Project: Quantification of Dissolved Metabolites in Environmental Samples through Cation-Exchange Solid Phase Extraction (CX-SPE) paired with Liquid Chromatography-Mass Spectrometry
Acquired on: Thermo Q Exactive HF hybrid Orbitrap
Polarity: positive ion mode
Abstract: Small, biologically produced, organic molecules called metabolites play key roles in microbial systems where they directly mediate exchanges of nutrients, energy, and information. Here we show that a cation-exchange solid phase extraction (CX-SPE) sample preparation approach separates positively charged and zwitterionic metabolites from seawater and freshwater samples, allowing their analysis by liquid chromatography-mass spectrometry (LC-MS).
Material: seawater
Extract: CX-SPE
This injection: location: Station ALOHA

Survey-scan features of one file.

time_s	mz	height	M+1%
570	401.248	1.8e4	-
570	335.158	1.7e4	-
570	540.231	1.7e4	-
570	173.092	1.6e4	-
570	126.055	1.6e4	-
571	185.129	1.9e4	-
571	536.165	1.7e4	-
572	84.081	2.3e4	-
573	456.027	7.3e4	-
573	456.156	3.2e4	-
573	201.087	2.7e4	-
573	421.173	2.2e4	-
573	554.734	3.0e4	-
573	216.095	2.9e4	-
573	222.113	2.1e4	-
573	318.300	2.1e4	-
573	580.687	1.9e4	-
573	226.054	1.9e4	-
573	217.089	1.9e4	-
574	461.139	1.2e5	-
574	448.165	3.0e4	-
574	217.118	2.6e4	-
574	131.126	2.1e4	-
574	416.374	1.7e4	-
574	427.155	1.7e4	-
574	361.603	1.6e4	-
575	413.988	7.2e4	-
575	362.023	3.0e4	-
575	189.020	2.2e4	-
575	350.612	2.1e4	-
575	463.136	2.1e4	-
575	96.058	2.1e4	-
575	316.015	1.8e4	-
575	121.076	1.8e4	-
576	126.103	1.4e5	-
576	406.204	3.5e4	-
576	242.223	2.9e4	-
576	397.974	2.0e4	-
576	174.113	1.9e4	-
577	294.155	2.3e4	-
577	188.092	2.3e4	-
577	108.081	2.0e4	-
577	227.258	1.9e4	-
577	150.113	1.8e4	-
578	115.051	4.8e4	-
578	462.143	2.5e4	-
578	369.599	2.3e4	-
578	89.108	2.1e4	-
578	155.054	1.6e4	-
580	86.097	4.1e4	-
582	113.060	2.3e4	-
582	109.102	2.0e4	-
582	227.255	2.0e4	-
582	195.113	1.7e4	-
583	165.066	3.8e4	-
583	370.963	2.6e4	-
583	250.178	2.2e4	-
583	216.124	2.2e4	-
583	355.935	2.1e4	-
583	167.093	2.1e4	-
583	108.081	2.0e4	-
583	166.086	1.9e4	-
583	247.129	1.8e4	-
583	371.092	1.7e4	-
583	138.969	1.7e4	-
583	136.971	1.6e4	-
584	525.106	2.1e4	-
584	143.045	1.6e4	-
585	173.071	2.4e4	-
585	140.057	2.2e4	-
585	657.256	1.9e4	-
585	156.991	1.9e4	-
585	170.027	1.7e4	-
586	158.154	6.0e4	-
586	136.076	2.0e4	-
586	217.107	2.0e4	-
586	164.107	1.6e4	-
587	340.619	4.4e4	-
587	278.903	3.2e4	-
587	187.144	2.9e4	-
587	485.135	2.5e4	-
587	198.149	2.3e4	-
587	208.097	1.9e4	-
587	141.102	1.8e4	-
587	97.065	1.8e4	-
587	218.139	1.7e4	-
587	201.088	1.7e4	-
588	429.198	3.4e4	-
588	375.082	2.9e4	-
588	131.163	1.9e4	-
588	105.034	1.8e4	-
588	188.129	1.7e4	-
588	137.108	1.6e4	-
588	467.147	7.2e4	-
588	232.062	4.1e4	-
588	168.946	2.2e4	-
588	722.510	1.8e4	-
588	554.735	1.7e4	-
588	239.149	1.6e4	-
588	352.260	1.6e4	-
589	93.041	1.1e5	-
589	171.077	1.9e4	-
589	318.301	1.8e4	-
589	393.291	1.7e4	-
589	156.102	1.6e4	-
590	168.077	4.4e4	-
590	157.170	2.8e4	-
590	227.139	2.2e4	-
590	180.102	2.1e4	-
590	202.180	2.1e4	-
590	153.066	1.9e4	-
591	251.055	7.7e4	-
591	128.071	2.0e4	-
591	185.129	1.7e4	-
592	154.050	3.8e4	-
592	466.991	2.2e4	-
592	158.118	2.0e4	-
592	170.097	1.8e4	-
593	233.112	2.3e4	-
593	400.888	2.2e4	-
593	229.199	2.0e4	-
593	98.985	2.0e4	-
593	91.042	1.9e4	-
593	137.071	1.7e4	-
594	151.062	7.9e4	-
594	105.045	7.7e4	-
594	266.173	2.3e4	-
595	268.118	2.6e4	-
596	111.017	3.1e4	-
596	73.066	1.8e4	-
596	147.055	1.7e4	-
597	106.053	5.4e4	-
597	61.068	3.1e4	-
597	78.956	2.6e4	-
597	123.081	1.9e4	-
598	218.936	2.8e4	-
598	354.337	1.9e4	-
598	353.207	1.8e4	-
599	241.082	1.7e4	-
599	200.103	1.6e4	-
600	179.065	2.7e4	-
600	111.081	2.0e4	-
600	154.086	1.6e4	-
601	294.952	3.0e4	-
601	145.986	2.8e4	-
601	234.918	2.6e4	-
601	474.647	2.6e4	-
601	275.278	2.1e4	-
601	158.097	1.7e4	-
602	106.053	4.0e4	-
602	120.081	1.8e4	-
603	107.050	4.3e4	-
603	231.044	3.7e4	-
603	170.118	2.0e4	-
604	64.017	1.3e5	-
604	136.022	7.1e4	-
604	136.047	4.7e4	-
604	469.705	3.7e4	-
604	521.217	3.2e4	-
605	123.056	1.4e5	-
605	69.045	1.3e5	-
605	229.120	1.3e5	-
605	166.975	1.3e5	-
605	159.113	1.3e5	-
605	257.150	1.3e5	-
605	273.146	1.3e5	-
605	250.130	1.2e5	-
605	178.098	1.2e5	-
605	96.056	1.1e5	-
605	171.088	1.1e5	-
605	246.135	1.1e5	-
605	233.115	1.1e5	-
605	60.067	1.1e5	-
605	121.076	1.0e5	-
605	173.104	1.0e5	-
605	137.071	1.0e5	-
605	195.088	1.0e5	-
605	239.150	1.0e5	-
605	252.145	1.0e5	-
605	194.129	9.8e4	-
605	148.097	9.7e4	-
605	86.072	9.4e4	-
605	215.104	9.3e4	-
605	243.135	9.0e4	-
605	230.140	9.0e4	-
605	539.227	8.9e4	-
605	256.059	8.8e4	-
605	323.057	8.7e4	-
605	131.118	8.6e4	-
605	107.061	8.5e4	-
605	245.114	8.4e4	-
605	173.092	8.1e4	-
605	203.104	8.0e4	-
605	279.158	7.8e4	-
605	180.109	7.8e4	-
605	100.040	7.5e4	-
605	206.140	6.9e4	-
605	244.119	6.8e4	-
605	96.081	6.6e4	-
605	302.244	6.5e4	-
605	88.051	6.3e4	-
605	217.108	6.3e4	-
605	380.174	6.1e4	-
605	133.061	5.9e4	-
605	282.030	5.9e4	-
605	298.177	5.7e4	-
605	227.175	5.7e4	-
605	284.161	5.6e4	-
605	160.108	1.2e5	-
605	155.082	1.2e5	-
605	196.109	1.1e5	-
605	412.390	9.8e4	-
605	224.114	9.5e4	-
605	96.045	8.9e4	-
605	146.118	8.7e4	-
605	236.150	8.2e4	-
605	447.692	7.9e4	-
605	228.124	7.0e4	-
605	420.121	6.8e4	-
605	174.088	6.6e4	-
605	161.092	5.7e4	-
605	180.077	4.3e4	-
606	487.080	5.4e4	-
606	84.045	4.8e4	-
606	91.051	4.7e4	-
607	275.992	8.1e4	-
607	175.108	2.5e4	-
608	133.064	2.6e4	-
609	224.092	2.5e4	-
610	102.055	6.7e4	-
610	474.145	3.8e4	-
610	170.118	2.1e4	-
610	209.154	1.9e4	-
610	540.231	1.9e4	-
611	211.295	2.2e4	-
612	216.096	2.6e4	-
612	157.170	2.1e4	-
612	294.155	2.1e4	-
612	162.076	2.0e4	-
612	430.023	1.7e4	-
613	336.326	2.2e4	-
613	79.042	2.0e4	-
613	150.092	1.7e4	-
615	406.204	3.2e4	-
615	421.200	2.0e4	-
615	266.102	1.9e4	-
615	380.174	1.9e4	-
615	156.991	1.8e4	-
616	105.074	4.9e4	-
616	355.935	2.3e4	-
616	316.188	1.8e4	-
617	132.043	3.9e4	-
617	385.099	3.6e4	-
617	129.041	2.8e4	-
617	93.035	1.6e4	-
618	174.011	7.7e4	-
618	239.026	4.6e4	-
619	448.194	4.3e4	-
619	132.077	2.2e4	-
619	157.109	2.0e4	-
619	155.082	1.8e4	-
620	152.029	6.6e4	-
620	142.080	4.8e4	-
620	257.037	4.5e4	-
620	490.710	2.5e4	-
620	223.960	2.4e4	-
620	124.040	2.3e4	-
620	576.194	2.3e4	-
620	492.324	2.1e4	-
620	596.187	2.0e4	-
620	574.206	1.7e4	-
620	68.050	1.7e4	-
621	105.045	7.6e4	-
621	564.131	3.2e4	-
621	466.991	2.2e4	-
621	226.054	1.9e4	-
622	353.043	7.6e4	-
622	134.081	6.0e4	-
622	163.937	2.0e4	-
622	369.102	1.9e4	-
622	148.112	1.6e4	-
623	141.955	5.9e4	-
623	210.076	2.8e4	-
623	237.076	2.0e4	-
623	587.249	1.9e4	-
623	98.097	1.6e4	-
625	120.056	1.7e4	-
625	90.056	9.0e4	-
625	205.069	2.1e4	-
625	368.601	2.0e4	-
625	223.038	1.7e4	-
625	561.209	1.6e4	-
627	213.094	1.0e5	-
627	195.077	3.1e4	-
627	415.212	3.1e4	-
627	210.113	1.8e4	-
627	174.113	1.8e4	-
627	175.108	1.8e4	-
628	250.129	3.6e4	-
628	352.047	3.0e4	-
628	224.100	1.9e4	-
628	233.112	1.9e4	-
628	73.065	1.8e4	-
628	198.149	1.8e4	-
628	146.081	1.8e4	-
628	153.102	1.7e4	-
628	371.092	1.6e4	-
628	139.098	4.0e4	-
628	130.134	3.7e4	-
628	193.053	3.4e4	-
628	167.129	2.7e4	-
628	194.104	2.4e4	-
628	154.134	2.4e4	-
628	102.075	2.3e4	-
628	88.088	2.3e4	-
628	445.667	2.2e4	-
628	504.125	2.0e4	-
628	239.149	1.9e4	-
628	335.158	1.7e4	-
628	186.222	1.6e4	-
629	122.060	2.1e4	-
630	189.087	3.0e4	-
630	247.140	2.9e4	-
630	140.057	2.2e4	-
630	158.056	2.1e4	-
630	164.118	1.9e4	-
630	152.071	1.8e4	-
630	131.126	1.7e4	-
630	103.095	1.6e4	-
633	230.248	2.0e4	-
633	202.180	1.9e4	-
635	133.063	2.3e4	-
636	314.018	4.1e4	-
636	74.080	2.6e4	-
636	464.993	2.2e4	-
636	349.994	2.2e4	-
636	153.066	2.1e4	-
636	109.102	2.0e4	-
636	336.326	1.8e4	-
636	245.096	1.8e4	-
636	89.108	1.7e4	-
636	319.055	1.7e4	-
636	98.080	1.7e4	-
636	68.050	1.6e4	-
636	86.072	1.6e4	-
637	475.705	3.3e4	-
637	350.612	2.2e4	-
637	157.134	1.6e4	-
638	145.986	2.9e4	-
638	162.076	2.3e4	-
638	164.093	1.9e4	-
638	103.956	1.7e4	-
638	127.098	1.6e4	-
638	217.119	1.6e4	-
640	403.594	1.7e4	-
641	316.188	2.6e4	-
641	180.113	2.0e4	-
641	429.198	2.0e4	-
641	155.129	1.9e4	-
641	351.991	1.8e4	-
641	173.129	1.6e4	-
641	185.140	1.6e4	-
642	111.069	9.4e4	-
642	213.094	8.0e4	-
642	275.278	1.7e4	-
643	355.935	2.2e4	-
643	370.963	2.1e4	-
643	208.119	1.9e4	-
643	155.082	1.8e4	-
643	536.165	1.7e4	-
643	84.058	1.6e4	-
644	105.045	8.1e4	-
644	106.053	4.3e4	-
644	126.078	2.5e4	-
644	430.023	2.4e4	-
644	288.290	2.2e4	-
644	492.324	2.1e4	-
644	182.129	1.9e4	-
646	136.076	2.0e4	-
646	185.129	1.9e4	-
646	91.042	1.8e4	-
646	722.510	1.8e4	-
646	167.129	1.7e4	-
647	146.081	1.8e4	-
647	164.107	1.7e4	-
647	86.097	1.6e4	-
648	106.053	4.6e4	-
648	178.058	2.7e4	-
648	210.113	2.0e4	-
648	353.207	1.9e4	-
648	476.206	1.6e4	-
650	65.027	3.2e4	-
650	241.030	1.8e4	-
652	133.061	8.8e4	-
652	134.019	2.2e4	-
652	179.093	1.8e4	-
652	177.025	1.8e4	-
652	180.102	1.8e4	-
652	273.147	1.7e4	-
652	421.200	1.6e4	-
